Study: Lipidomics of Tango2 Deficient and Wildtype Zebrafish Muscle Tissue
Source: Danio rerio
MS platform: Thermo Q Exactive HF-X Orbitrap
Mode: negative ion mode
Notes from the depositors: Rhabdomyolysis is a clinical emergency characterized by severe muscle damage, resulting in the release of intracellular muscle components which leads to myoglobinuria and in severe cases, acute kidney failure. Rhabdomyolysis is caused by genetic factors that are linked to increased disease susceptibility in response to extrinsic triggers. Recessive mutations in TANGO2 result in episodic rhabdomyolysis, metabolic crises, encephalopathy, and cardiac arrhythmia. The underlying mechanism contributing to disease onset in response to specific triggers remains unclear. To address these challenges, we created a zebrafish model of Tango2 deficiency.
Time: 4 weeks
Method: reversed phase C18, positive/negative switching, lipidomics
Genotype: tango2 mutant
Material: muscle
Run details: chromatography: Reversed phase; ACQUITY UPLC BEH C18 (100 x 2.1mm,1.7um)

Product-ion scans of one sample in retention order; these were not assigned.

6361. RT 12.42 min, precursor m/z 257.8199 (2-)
219.8456	46%
221.8425	100%

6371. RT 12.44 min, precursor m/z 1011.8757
81.1433	52%
91.7492	55%
95.5952	58%
115.7464	54%
141.3568	56%
159.4521	57%
212.1015	52%
247.9576	62%
418.5472	62%
701.9960	100%

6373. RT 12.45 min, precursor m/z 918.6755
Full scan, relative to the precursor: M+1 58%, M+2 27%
94.9085	21%
96.9593	100%
158.1006	18%
219.8114	22%
557.2788	25%
702.8215	33%
918.6736	97%

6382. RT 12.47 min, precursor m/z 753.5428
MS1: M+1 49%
60.9416	11%
78.9581	23%
152.9953	24%
215.0345	100%
241.2176	61%
288.2921	15%
288.7311	7%
377.2093	14%
385.4534	7%
666.4987	8%

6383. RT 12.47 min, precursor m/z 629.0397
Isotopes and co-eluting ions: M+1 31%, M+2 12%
58.9421	2%
60.9374	4%
214.9893	3%
215.0226	17%
215.0568	4%
215.0824	3%
490.0938	2%
493.0989	2%
609.0259	2%
629.0397	100%

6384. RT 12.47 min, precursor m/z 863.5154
65.9402	9%
213.0141	29%
215.7572	100%
222.2538	8%
365.1873	9%
435.0170	10%
595.9384	9%

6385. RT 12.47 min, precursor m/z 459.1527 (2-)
215.7471	24%
245.0910	100%
459.1512	24%

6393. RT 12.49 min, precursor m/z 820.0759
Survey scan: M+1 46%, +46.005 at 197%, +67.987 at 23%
59.0866	6%
60.9382	16%
138.9917	6%
303.9120	6%
408.7617	7%
702.5170	10%
702.6329	8%
760.7850	6%
820.0749	100%

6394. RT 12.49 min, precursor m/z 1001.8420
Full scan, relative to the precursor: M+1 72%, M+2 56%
107.8497	33%
151.0161	39%
293.7503	40%
301.7085	91%
531.1053	41%
701.5820	100%

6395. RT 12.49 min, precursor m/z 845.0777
59.0128	99%
71.0129	37%
78.9582	59%
89.0234	100%
101.0234	43%
113.0236	21%
119.0343	21%
168.0430	41%
438.3969	26%
785.6581	28%

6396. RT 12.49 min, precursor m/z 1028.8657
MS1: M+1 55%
99.8922	40%
240.8863	41%
301.7032	100%
566.0606	47%
592.9423	52%

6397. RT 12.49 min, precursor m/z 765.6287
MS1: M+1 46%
60.9342	30%
97.0647	13%
125.0967	100%
187.0968	33%
238.7565	12%
255.2328	44%
261.1350	15%
283.2648	48%
630.2390	13%
701.2954	19%

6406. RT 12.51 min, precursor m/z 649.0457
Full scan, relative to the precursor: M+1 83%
55.0241	2%
60.9372	4%
213.0145	4%
302.2244	2%
347.0121	2%
387.0271	3%
435.0229	20%
580.0459	2%
629.0385	4%
649.0458	100%

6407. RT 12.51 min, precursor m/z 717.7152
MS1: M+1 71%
89.9707	4%
172.1498	4%
218.9956	19%
255.2345	4%
409.2450	4%
435.1550	3%
490.7060	3%
717.7148	100%

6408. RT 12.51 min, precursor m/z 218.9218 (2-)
129.8664	13%
160.8416	100%
170.9874	23%
174.9898	53%
178.9924	28%
190.9924	14%
198.9810	31%
199.0000	35%
201.8344	17%
215.9213	47%

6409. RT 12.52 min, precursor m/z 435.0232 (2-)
60.7551	1%
215.9181	6%
241.0330	1%
327.0074	3%
347.0112	2%
367.0193	1%
374.9868	1%
394.9957	1%
415.0243	3%
435.0232	100%

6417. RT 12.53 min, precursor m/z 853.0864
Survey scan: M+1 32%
60.9381	42%
301.7043	35%
449.9453	14%
472.2376	14%
702.5348	24%
718.5259	15%
853.0898	100%

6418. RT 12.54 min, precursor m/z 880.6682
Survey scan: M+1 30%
162.8382	100%
185.8143	35%
200.1381	34%
219.0904	30%
302.8839	30%
429.1835	32%
459.8082	35%
702.7930	68%

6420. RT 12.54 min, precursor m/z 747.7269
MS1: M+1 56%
61.9872	14%
78.9581	16%
152.9950	20%
283.2651	39%
349.4127	9%
473.5494	10%
653.9314	10%
685.7327	16%
729.7128	23%
747.7265	100%

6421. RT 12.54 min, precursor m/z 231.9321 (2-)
99.9249	83%
100.9326	42%
115.9198	61%
116.9276	41%
127.8696	44%
142.9435	37%
143.9514	44%
175.9414	100%
186.9341	45%
187.9416	58%

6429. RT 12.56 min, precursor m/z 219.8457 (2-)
129.8664	2%
143.8977	1%
159.8938	1%
160.8417	14%
184.8765	1%
201.8341	1%
201.8791	1%
202.8877	1%
218.1549	1%
219.8456	100%

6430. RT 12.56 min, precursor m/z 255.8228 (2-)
219.8455	100%

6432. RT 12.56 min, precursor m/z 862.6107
60.9352	42%
60.9381	87%
189.1956	42%
213.0148	84%
423.0786	51%
701.8661	100%

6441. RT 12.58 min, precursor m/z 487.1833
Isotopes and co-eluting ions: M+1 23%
60.9387	10%
73.0397	75%
85.0397	7%
173.0573	9%
259.1068	100%
259.1379	5%
426.9885	5%
487.1832	59%

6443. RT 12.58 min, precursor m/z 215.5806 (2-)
125.8724	100%
126.8799	9%
157.8625	27%
166.9934	7%
182.8598	7%
194.9882	14%
219.0929	6%

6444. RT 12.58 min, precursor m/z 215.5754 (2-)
125.8725	100%
126.8805	9%
157.8625	28%
166.9920	8%
170.8709	5%
182.8597	7%
194.9876	13%
219.0713	4%

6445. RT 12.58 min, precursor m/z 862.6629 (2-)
392.4240	41%
435.0201	100%
701.9011	55%
793.1913	45%
1250.8396	38%

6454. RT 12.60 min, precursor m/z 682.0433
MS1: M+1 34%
60.9357	6%
60.9387	6%
143.0105	18%
160.8420	5%
213.0145	38%
239.0123	5%
453.0334	100%
532.1455	5%
650.0518	7%
682.0425	39%

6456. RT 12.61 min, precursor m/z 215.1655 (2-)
125.8725	100%
126.8806	6%
128.9951	5%
157.8626	28%
166.9924	14%
182.8598	21%
194.9876	26%
195.0072	6%
215.1658	5%
219.0950	9%

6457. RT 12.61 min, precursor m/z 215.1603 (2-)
125.8725	100%
126.8807	7%
128.9957	6%
153.1287	5%
157.8626	28%
166.9924	13%
170.8708	5%
182.8590	21%
194.9879	23%
219.0947	6%

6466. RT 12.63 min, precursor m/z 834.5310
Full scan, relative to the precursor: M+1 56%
60.9373	20%
78.9579	42%
146.1870	7%
152.9952	57%
283.2651	100%
419.2568	19%
437.2669	14%
494.3203	8%
702.2119	16%

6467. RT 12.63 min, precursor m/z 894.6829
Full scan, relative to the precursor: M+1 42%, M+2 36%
71.0123	35%
89.0234	100%
101.0235	38%
101.9216	31%
246.0345	31%
438.3940	51%
477.4883	30%
498.8627	32%
578.6856	34%
630.3055	34%

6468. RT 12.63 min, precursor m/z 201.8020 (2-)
159.8933	29%
164.8357	100%
166.8327	30%
201.8019	83%
219.8459	4%

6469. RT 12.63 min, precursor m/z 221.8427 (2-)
145.8988	1%
154.9918	1%
161.8937	1%
162.8387	21%
176.8368	4%
177.0340	1%
203.8315	2%
204.8835	1%
218.9034	2%
221.8425	100%

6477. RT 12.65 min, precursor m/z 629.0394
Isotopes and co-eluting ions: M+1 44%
187.8503	1%
198.1380	1%
218.1182	5%
609.0361	2%
629.0396	100%

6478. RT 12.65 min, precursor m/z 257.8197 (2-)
219.8455	48%
221.8425	100%

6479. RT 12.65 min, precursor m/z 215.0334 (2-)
122.8933	7%
125.8725	100%
126.8804	9%
128.9953	9%
157.8627	30%
159.0423	6%
166.9922	20%
182.8594	40%
194.9874	34%
195.0065	8%

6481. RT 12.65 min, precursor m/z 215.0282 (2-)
125.8725	100%
126.8797	8%
128.9950	10%
157.8625	36%
159.0424	9%
166.9919	21%
182.8593	35%
194.9878	40%
195.0067	8%
219.0923	13%

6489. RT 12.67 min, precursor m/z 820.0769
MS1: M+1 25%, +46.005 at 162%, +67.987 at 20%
60.7793	22%
77.9093	10%
81.7097	9%
88.5128	10%
100.4087	10%
100.5134	9%
215.7408	25%
215.7661	100%
820.0740	73%

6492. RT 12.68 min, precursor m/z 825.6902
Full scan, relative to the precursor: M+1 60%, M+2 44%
60.0502	7%
60.9361	17%
60.9391	16%
64.0878	9%
78.9581	100%
168.0430	86%
351.4193	9%
455.0347	9%
701.7712	18%
825.6852	32%

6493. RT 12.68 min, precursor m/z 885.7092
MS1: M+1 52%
78.9581	100%
119.1392	15%
142.1247	16%
168.0434	67%
352.6579	18%
385.9920	18%
424.2399	20%
443.9108	16%
701.8452	33%
825.6822	45%

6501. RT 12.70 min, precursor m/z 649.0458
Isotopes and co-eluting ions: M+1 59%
60.9335	3%
213.0148	2%
347.0109	3%
367.0182	2%
387.0247	3%
435.0224	21%
463.6550	2%
580.0416	2%
629.0441	3%
649.0465	100%

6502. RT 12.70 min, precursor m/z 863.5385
60.9362	84%
213.0147	100%
247.9012	45%
381.1022	42%
435.0195	53%
702.1548	73%

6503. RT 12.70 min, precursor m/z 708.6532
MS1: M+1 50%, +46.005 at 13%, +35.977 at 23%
60.9377	52%
229.2570	19%
337.3478	20%
365.3818	72%
411.3869	29%
436.4177	30%
708.6490	100%

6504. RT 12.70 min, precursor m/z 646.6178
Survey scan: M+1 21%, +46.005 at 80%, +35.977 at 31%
60.9360	28%
181.0463	13%
237.2233	29%
263.2393	22%
287.7098	14%
364.7610	21%
390.3749	100%
646.6137	40%

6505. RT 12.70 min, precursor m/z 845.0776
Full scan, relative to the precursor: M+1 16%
59.0129	42%
60.9321	58%
60.9353	75%
78.9584	41%
702.5634	42%
845.0740	100%

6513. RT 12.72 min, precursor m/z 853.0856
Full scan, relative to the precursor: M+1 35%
66.9748	15%
78.9581	21%
143.1377	14%
168.0432	20%
853.0891	100%

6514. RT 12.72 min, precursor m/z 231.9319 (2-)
99.9249	80%
100.9326	35%
115.9198	62%
116.9278	51%
127.8695	50%
142.9437	29%
143.9515	45%
175.9415	100%
186.9342	40%
187.9418	59%

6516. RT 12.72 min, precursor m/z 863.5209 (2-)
137.7549	32%
246.4467	31%
367.0187	32%
435.0203	100%
475.0363	36%
580.0508	32%
613.7842	33%
701.3193	44%
1016.9069	37%
1420.5396	37%

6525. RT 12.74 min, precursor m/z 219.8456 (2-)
129.8665	1%
143.8982	1%
158.8855	1%
159.8939	1%
160.8417	16%
184.8760	1%
201.8349	1%
201.8792	1%
202.8866	2%
219.8456	100%

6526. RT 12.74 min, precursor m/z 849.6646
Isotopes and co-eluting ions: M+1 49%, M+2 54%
78.9581	65%
134.0344	15%
168.0433	54%
218.1442	100%
664.7761	18%
799.6771	36%

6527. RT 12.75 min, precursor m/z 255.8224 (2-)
219.8456	100%

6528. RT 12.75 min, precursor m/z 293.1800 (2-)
60.7575	2%
96.9592	47%
215.9263	12%
233.0038	2%
252.9881	6%
272.9987	7%
293.1798	100%

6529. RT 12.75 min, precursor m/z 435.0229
215.9090	5%
215.9341	1%
301.1225	1%
306.9993	1%
327.0077	1%
347.0123	2%
374.9909	1%
395.0031	1%
415.0117	2%
435.0235	100%

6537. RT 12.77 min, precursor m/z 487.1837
73.0398	85%
85.0398	10%
160.8419	5%
173.0583	12%
185.0318	4%
215.9414	5%
215.9617	46%
259.1067	100%
487.1836	68%

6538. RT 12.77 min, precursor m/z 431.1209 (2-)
143.0497	6%
171.0562	6%
173.0583	46%
199.0375	68%
219.0749	11%
231.0089	7%
231.0753	100%
390.9926	12%
411.0049	13%
431.1218	13%

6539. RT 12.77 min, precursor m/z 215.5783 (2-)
125.8725	100%
126.8804	7%
157.8626	26%
166.9920	7%
170.8706	5%
182.8594	6%
194.9877	9%
219.0704	4%

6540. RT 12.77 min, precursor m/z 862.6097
701.1201	100%

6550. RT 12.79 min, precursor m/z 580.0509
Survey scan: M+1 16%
53.0345	1%
60.9378	2%
367.0358	9%
398.8675	1%
471.0284	1%
491.0473	2%
511.0430	1%
559.0379	1%
560.0436	2%
580.0504	100%

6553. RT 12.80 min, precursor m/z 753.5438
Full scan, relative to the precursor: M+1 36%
60.9348	23%
78.9580	28%
109.0764	12%
152.9955	46%
241.2179	100%
288.2939	35%
301.7072	20%
316.1304	12%
377.2112	24%
666.5134	17%
